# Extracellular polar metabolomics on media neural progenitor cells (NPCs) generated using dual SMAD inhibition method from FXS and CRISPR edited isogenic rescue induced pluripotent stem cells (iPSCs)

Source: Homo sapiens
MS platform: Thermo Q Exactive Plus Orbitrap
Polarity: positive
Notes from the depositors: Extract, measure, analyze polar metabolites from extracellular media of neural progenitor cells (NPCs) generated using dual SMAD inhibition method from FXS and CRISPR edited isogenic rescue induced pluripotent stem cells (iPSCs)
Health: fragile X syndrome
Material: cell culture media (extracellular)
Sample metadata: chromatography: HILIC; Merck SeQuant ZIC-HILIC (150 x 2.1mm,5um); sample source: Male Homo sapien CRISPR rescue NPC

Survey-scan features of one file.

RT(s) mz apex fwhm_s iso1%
372 126.055 1.2e6 39 7
372 114.066 1.0e6 19 -
372 282.119 9.8e5 17 -
374 125.071 2.6e6 20 -
374 141.102 1.2e6 26 -
374 115.123 9.8e5 24 -
374 112.087 6.6e5 94 -
376 124.087 3.4e6 86 -
376 90.092 1.3e6 73 5
376 144.982 8.3e5 54 -
376 107.061 6.0e5 46 -
377 72.081 6.3e6 7 -
377 147.113 3.5e6 49 7
377 104.118 2.0e6 24 -
377 115.087 1.4e6 57 -
377 111.092 1.2e6 26 -
377 166.097 5.7e5 81 -
379 127.087 1.6e6 20 -
380 100.112 6.1e5 100 -
382 72.081 2.2e7 4 -
382 104.071 1.6e6 16 -
383 121.032 6.4e5 13 -
384 136.062 7.7e6 27 -
384 129.102 2.9e6 27 6
384 127.087 1.9e6 9 7
384 194.084 6.5e5 34 13
386 162.050 5.1e5 14 -
387 118.086 7.5e7 17 0
387 72.081 3.4e7 9 5
387 88.076 8.0e6 10 -
387 119.090 4.5e6 16 2
387 168.069 1.7e6 49 5
387 159.113 5.6e5 51 -
389 141.102 1.5e6 40 10
389 70.066 7.8e5 27 -
390 72.081 3.4e7 13 -
390 88.076 8.3e6 6 -
392 105.102 7.5e6 40 -
392 87.092 1.6e6 41 -
393 136.062 7.1e6 6 -
393 113.107 6.0e6 39 7
393 171.113 3.7e6 138 -
393 104.118 2.4e6 17 -
393 125.071 2.2e6 34 -
393 127.087 1.8e6 6 -
393 111.092 1.2e6 26 8
393 109.076 5.7e5 94 -
393 144.113 4.8e5 76 -
397 116.066 1.3e6 13 -
397 293.170 6.5e5 13 15
399 354.169 9.1e5 14 -
402 194.048 5.0e5 14 -
403 116.071 3.8e8 14 0
403 70.066 2.5e7 7 7
403 117.074 2.2e7 14 2
404 157.097 8.2e5 21 13
406 234.077 3.6e6 21 8
406 156.042 1.6e6 56 -
406 226.045 7.8e5 20 17
406 116.064 7.3e5 14 13
406 116.079 6.8e5 14 -
407 182.081 2.4e7 16 10
407 165.054 7.3e6 14 10
407 105.102 6.2e6 6 -
407 123.044 3.4e6 16 6
407 147.044 1.8e6 16 11
407 117.068 1.4e6 14 -
407 91.055 1.2e6 16 8
407 104.071 1.2e6 10 -
407 116.059 8.0e5 13 -
407 116.083 6.6e5 14 -
409 136.076 8.4e6 10 9
409 104.118 3.1e6 29 -
409 119.049 2.0e6 14 9
409 95.049 5.7e5 17 -
412 87.092 1.7e6 33 -
412 146.165 5.8e5 89 -
413 138.102 4.7e6 83 10
413 250.051 3.1e6 60 -
413 126.103 1.8e6 26 -
413 154.134 7.0e5 94 -
414 88.076 9.1e6 36 -
414 74.097 7.1e6 46 -
414 125.071 2.1e6 9 -
414 104.107 1.9e6 76 -
414 145.133 8.9e5 73 -
416 114.103 5.3e5 81 -
417 122.081 2.6e7 19 5
417 104.071 3.0e6 13 5
417 128.118 5.0e5 86 -
419 115.087 1.9e6 9 -
419 89.079 4.7e5 36 -
420 136.062 7.7e6 30 -
420 113.107 5.5e6 76 -
420 224.128 2.2e6 137 13
420 194.117 1.6e6 128 -
420 111.092 1.5e6 19 -
420 141.102 1.4e6 14 -
420 139.123 9.8e5 77 -
420 107.061 5.3e5 40 -
422 105.102 8.1e6 23 -
424 90.092 1.1e6 7 -
426 162.112 2.4e8 14 8
426 146.117 1.6e6 9 -
427 123.040 8.3e5 81 -
427 163.109 8.0e5 16 -
427 139.018 6.4e5 41 -
429 162.105 1.9e6 10 -
429 162.118 1.5e6 14 -
429 162.103 7.1e5 13 -
430 88.076 9.3e6 17 -
430 162.119 1.7e6 14 -
430 126.103 1.4e6 30 -
430 102.092 8.5e5 26 7
430 102.128 5.7e5 124 -
432 116.071 2.0e6 21 -
432 127.087 1.3e6 10 -
432 162.106 1.0e6 10 -
433 115.087 1.4e6 49 -
433 90.092 1.3e6 37 -
434 147.113 1.8e6 9 -
434 166.053 1.7e6 10 5
437 74.097 7.3e6 7 -
437 129.102 1.8e6 24 -
437 125.071 1.8e6 17 -
437 111.092 1.4e6 49 -
437 139.123 1.0e6 39 10
437 179.126 9.6e5 116 -
439 104.107 1.7e6 37 -
440 252.144 9.0e5 133 -
442 255.100 3.5e6 9 8
443 136.062 9.2e6 37 -
444 168.077 1.2e6 9 6
446 212.095 3.7e7 23 8
447 74.097 6.7e6 23 -
447 189.123 5.1e5 20 -
449 282.118 4.9e5 14 -
450 267.137 4.4e6 14 12
453 178.122 8.3e6 134 -
453 125.071 1.1e6 7 -
459 88.076 7.2e6 9 -
460 194.102 3.3e6 74 9
460 205.068 1.9e6 10 9
462 106.086 1.8e6 6 -
463 140.118 4.2e6 30 8
463 124.087 2.5e6 145 -
463 195.113 2.2e6 30 11
463 126.103 2.1e6 33 6
463 213.123 1.8e6 24 14
463 104.071 1.7e6 11 -
463 152.118 1.7e6 26 -
463 141.102 1.6e6 36 -
463 212.139 1.5e6 26 -
463 231.134 1.5e6 27 8
463 126.055 1.4e6 37 10
463 230.150 1.4e6 53 11
463 177.102 9.6e5 28 -
463 250.093 7.3e5 37 -
463 151.086 6.6e5 13 -
463 277.061 6.5e5 18 -
464 217.061 2.2e6 9 6
464 95.061 1.7e6 9 -
464 125.071 1.5e6 13 -
464 111.075 9.3e5 4 -
466 195.080 1.3e6 11 -
466 384.089 9.2e5 11 -
467 120.066 2.8e7 13 4
467 88.076 1.2e7 28 -
467 74.061 7.2e6 13 4
467 102.055 7.1e6 11 4
467 72.081 2.4e6 14 -
467 132.077 7.6e5 4 -
469 106.086 3.7e6 14 -
469 156.070 1.2e6 9 -
469 156.085 1.0e6 11 -
469 318.129 6.3e5 17 -
469 156.086 5.2e5 9 -
472 156.077 1.8e8 16 7
472 110.071 5.7e7 16 0
472 83.061 3.2e6 10 5
472 111.075 3.0e6 14 -
472 95.061 2.9e6 7 6
472 157.074 2.0e6 16 7
472 112.087 1.9e6 10 9
472 93.045 1.8e6 17 6
473 105.102 1.0e7 17 -
473 111.055 9.1e6 14 6
473 178.058 5.5e6 16 6
473 166.097 1.1e6 20 10
473 81.045 6.6e5 18 -
473 82.053 5.0e5 13 -
473 136.087 4.9e5 14 -
474 95.061 2.7e6 6 7
474 127.087 2.1e6 25 10
474 202.097 1.3e6 16 13
474 144.113 7.0e5 30 -
474 190.097 6.3e5 16 -
476 309.129 5.0e6 17 11
476 238.118 8.8e5 20 -
476 291.118 7.6e5 16 15
